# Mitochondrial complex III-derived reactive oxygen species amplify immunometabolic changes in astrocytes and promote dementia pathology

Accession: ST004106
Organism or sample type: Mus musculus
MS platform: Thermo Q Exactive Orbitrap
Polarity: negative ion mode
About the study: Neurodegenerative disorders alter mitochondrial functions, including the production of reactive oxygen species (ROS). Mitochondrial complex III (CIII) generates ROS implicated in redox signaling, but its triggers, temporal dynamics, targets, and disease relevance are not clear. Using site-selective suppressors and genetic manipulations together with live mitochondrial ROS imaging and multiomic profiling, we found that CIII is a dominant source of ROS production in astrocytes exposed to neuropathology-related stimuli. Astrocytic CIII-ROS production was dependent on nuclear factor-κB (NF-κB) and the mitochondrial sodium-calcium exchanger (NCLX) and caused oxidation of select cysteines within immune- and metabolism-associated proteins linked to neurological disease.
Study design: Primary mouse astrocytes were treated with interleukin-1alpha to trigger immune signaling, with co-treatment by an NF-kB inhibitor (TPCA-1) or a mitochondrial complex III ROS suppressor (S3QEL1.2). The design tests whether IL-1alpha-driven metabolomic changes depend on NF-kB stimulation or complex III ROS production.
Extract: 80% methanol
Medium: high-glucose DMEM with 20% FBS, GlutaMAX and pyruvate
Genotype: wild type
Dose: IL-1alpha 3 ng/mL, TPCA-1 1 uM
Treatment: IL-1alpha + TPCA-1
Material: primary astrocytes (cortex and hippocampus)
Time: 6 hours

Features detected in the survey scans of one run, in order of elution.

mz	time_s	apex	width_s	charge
156.912	534	3.9e5	5	-
263.097	534	3.0e5	20	1
308.098	534	2.8e5	16	1
360.097	534	2.5e5	8	-
92.975	534	2.2e5	259	-
158.910	534	1.8e5	5	-
112.922	534	7.5e4	10	-
278.124	534	5.7e4	8	-
179.048	534	5.5e4	18	-
446.136	534	5.2e4	6	-
236.077	534	4.9e4	15	-
397.115	534	4.3e4	8	-
360.034	534	4.0e4	24	-
199.072	534	3.6e4	17	-
149.045	535	3.6e5	18	-
217.003	535	1.7e5	150	-
208.119	535	1.4e5	8	-
319.142	535	1.4e5	10	-
485.199	535	1.3e5	8	1
346.161	535	1.1e5	10	-
205.052	535	9.7e4	22	-
304.125	535	8.7e4	7	-
567.188	535	8.6e4	11	1
365.169	535	8.3e4	10	-
278.043	535	8.2e4	17	-
198.090	535	7.5e4	8	-
321.140	535	5.5e4	6	-
251.097	535	5.4e4	6	-
179.064	535	5.0e4	6	-
447.159	535	4.8e4	11	-
132.066	535	4.8e4	13	-
225.061	535	4.4e4	25	-
228.049	535	4.3e4	12	-
269.087	535	4.0e4	15	-
142.026	535	3.9e4	46	-
180.055	535	3.8e4	8	-
365.156	535	3.8e4	10	-
399.096	535	3.6e4	11	-
126.905	536	4.2e5	13	-
464.239	536	3.1e5	10	1
425.177	536	2.9e5	8	1
403.057	536	2.5e5	26	-
259.129	536	2.0e5	15	-
85.029	536	1.9e5	21	-
425.190	536	1.6e5	7	-
74.025	536	1.2e5	16	-
324.093	536	1.1e5	12	-
546.227	536	1.0e5	10	1
283.166	536	1.0e5	8	-
507.181	536	8.3e4	11	-
102.028	536	6.5e4	18	-
192.033	536	6.3e4	13	-
405.103	536	6.3e4	15	-
299.098	536	5.0e4	11	-
119.050	536	4.3e4	17	-
233.033	536	4.3e4	21	-
141.022	536	3.9e4	50	-
381.142	536	3.2e4	6	-
92.025	536	3.2e4	50	-
239.077	538	3.4e5	19	1
144.030	538	3.0e5	16	-
383.122	538	2.7e5	12	1
126.020	538	2.2e5	26	-
213.025	538	1.1e5	22	-
95.014	538	1.0e5	15	-
182.070	538	9.1e4	15	-
203.067	538	6.2e4	13	-
171.077	538	4.5e4	13	-
276.054	538	3.7e4	11	-
568.211	538	3.6e4	11	-
91.778	538	3.6e4	11	-
277.073	538	3.3e4	21	-
231.036	539	2.5e5	22	-
265.044	539	9.1e4	18	-
159.015	539	9.0e4	26	-
201.035	539	8.6e4	32	-
463.093	539	4.9e4	18	-
547.168	539	4.4e4	12	-
253.093	539	4.1e4	45	-
359.119	539	3.3e4	8	-
404.081	540	1.9e5	23	-
171.015	540	1.6e5	23	1
344.060	540	1.4e5	22	-
443.132	540	1.2e5	16	1
465.112	540	8.3e4	17	1
171.027	540	7.0e4	21	-
202.048	540	6.1e4	21	-
203.056	540	6.1e4	27	-
238.025	540	6.0e4	23	-
195.015	540	3.7e4	17	-
564.182	540	3.6e4	13	-
216.013	540	3.4e4	40	-
132.038	540	3.2e4	21	-
442.120	541	2.2e5	17	-
153.017	541	1.8e5	24	-
261.046	541	1.6e5	22	1
226.083	541	1.6e5	11	-
344.072	541	1.5e5	21	1
343.049	541	1.2e5	27	-
404.060	541	9.5e4	25	-
284.051	541	8.6e4	18	-
324.075	541	8.2e4	21	-
272.054	541	7.4e4	21	-
313.026	541	5.3e4	26	-
176.002	541	5.0e4	16	-
525.111	541	4.8e4	12	-
524.124	541	3.8e4	19	-
382.111	541	3.7e4	17	-
298.033	541	3.2e4	23	-
261.059	542	1.6e5	26	-
306.968	542	1.4e5	14	-
403.070	542	1.3e5	27	-
524.107	542	7.5e4	19	-
485.061	542	6.9e4	28	1
426.063	542	6.4e4	24	-
277.033	542	5.4e4	24	-
242.079	542	4.8e4	12	-
167.035	542	4.8e4	51	-
365.085	542	3.6e4	7	-
185.022	544	1.9e5	11	-
282.033	544	1.2e5	26	-
405.055	544	8.6e4	22	-
215.022	544	7.5e4	21	-
464.089	544	6.1e4	25	-
305.054	544	5.8e4	11	-
215.041	544	5.4e4	22	-
141.011	544	4.1e4	69	-
508.065	544	3.8e4	15	-
135.050	544	3.3e4	64	-
201.035	546	6.6e4	36	-
150.023	546	3.9e4	11	-
361.007	547	3.5e4	15	-
545.069	547	3.4e4	12	-
335.021	547	3.2e4	28	-
175.072	549	7.1e4	14	-
168.078	550	1.9e5	14	-
94.972	550	7.8e4	212	-
250.080	550	3.4e4	9	-
425.040	551	1.6e5	30	1
591.012	551	3.7e4	25	1
301.026	551	3.6e4	33	-
485.047	552	5.9e4	23	-
508.044	554	3.5e4	28	-
173.093	555	4.3e5	13	1
238.093	555	1.8e5	23	-
255.096	555	4.3e4	14	-
171.066	556	1.4e5	20	-
171.041	556	4.7e4	14	-
112.922	556	4.6e4	28	-
320.971	556	3.6e4	32	-
355.172	556	3.4e4	6	-
238.989	556	3.4e4	28	-
102.056	557	3.8e5	19	1
145.062	557	1.1e5	9	-
315.105	557	3.3e4	11	-
97.004	559	8.4e4	19	-
220.032	559	7.5e4	16	-
193.013	559	4.9e4	16	-
214.995	559	3.9e4	18	-
276.995	559	3.4e4	18	-
465.093	559	3.4e4	26	-
239.040	560	3.5e5	16	1
75.009	560	3.4e5	101	-
370.140	560	3.3e5	11	-
114.031	560	2.6e5	20	-
381.051	560	2.1e5	16	1
299.048	560	1.7e5	18	-
345.065	560	1.3e5	17	1
321.042	560	1.1e5	19	-
339.115	560	8.2e4	10	-
158.034	560	7.2e4	19	-
361.039	560	5.8e4	15	-
427.067	560	5.3e4	14	-
239.027	560	4.6e4	11	-
337.062	560	4.5e4	13	-
161.009	560	4.2e4	13	-
448.036	560	4.0e4	32	-
227.077	560	3.3e4	14	-
403.045	560	3.2e4	14	-
263.062	561	4.3e5	15	1
216.099	561	4.1e5	13	1
241.093	561	3.2e5	17	1
405.073	561	1.6e5	15	1
487.076	561	1.1e5	18	1
463.054	561	1.1e5	15	1
405.086	561	9.3e4	15	1
140.010	561	6.7e4	24	-
173.057	561	5.6e4	14	-
242.014	561	5.4e4	18	-
279.048	561	5.3e4	14	-
545.056	561	3.3e4	11	-
163.061	563	6.2e4	20	-
298.102	563	3.6e4	11	-
285.045	564	1.8e5	18	-
507.042	564	8.5e4	29	-
286.003	564	5.3e4	29	-
367.028	564	5.2e4	40	-
260.998	564	4.9e4	15	-
399.131	564	4.4e4	11	-
529.038	564	3.5e4	18	-
